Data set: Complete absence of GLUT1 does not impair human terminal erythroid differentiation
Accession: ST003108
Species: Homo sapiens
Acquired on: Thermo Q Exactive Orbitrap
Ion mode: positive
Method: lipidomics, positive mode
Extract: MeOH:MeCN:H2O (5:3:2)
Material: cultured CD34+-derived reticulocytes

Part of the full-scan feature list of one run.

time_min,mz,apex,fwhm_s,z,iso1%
4.41,207.1380,3.7e4,87,-,-
4.41,379.1305,3.3e4,90,-,-
4.41,193.0860,3.0e4,46,-,-
4.41,213.1906,3.0e4,33,-,-
4.41,230.1393,3.0e4,85,-,-
4.41,299.1852,2.9e4,67,-,-
4.41,448.2540,2.8e4,59,-,-
4.41,163.1481,2.5e4,27,-,-
4.43,262.1499,4.3e4,43,-,-
4.43,253.1798,4.0e4,94,-,-
4.43,285.1696,3.5e4,88,-,-
4.43,218.9433,2.4e4,10,-,-
4.43,161.1324,2.4e4,51,-,-
4.43,398.1445,2.2e4,20,-,-
4.43,460.2895,2.2e4,12,-,-
4.45,260.1540,3.1e4,17,-,-
4.45,424.3633,2.3e4,35,-,-
4.47,642.3423,7.9e4,86,-,-
4.47,325.2009,4.4e4,85,-,-
4.47,299.1495,3.2e4,80,-,-
4.47,243.1591,3.0e4,77,-,-
4.47,195.1856,2.9e4,64,-,-
4.47,499.2456,2.9e4,36,-,-
4.47,250.1438,2.9e4,72,-,-
4.47,316.2120,2.7e4,21,-,-
4.47,287.1488,2.6e4,39,-,-
4.47,172.0968,2.4e4,33,-,-
4.47,440.3589,2.1e4,9,-,-
4.49,228.0196,1.2e5,73,-,-
4.49,334.1859,8.3e4,86,-,-
4.49,210.0841,5.9e4,112,-,-
4.49,239.1277,5.4e4,91,-,-
4.49,362.2170,4.0e4,77,-,-
4.49,291.0831,4.0e4,59,-,-
4.49,295.1904,3.2e4,91,-,-
4.49,290.2689,3.1e4,102,-,-
4.49,530.9815,3.0e4,22,-,-
4.49,505.0828,3.0e4,42,-,-
4.49,233.1536,3.0e4,65,-,-
4.49,237.0407,2.8e4,77,-,-
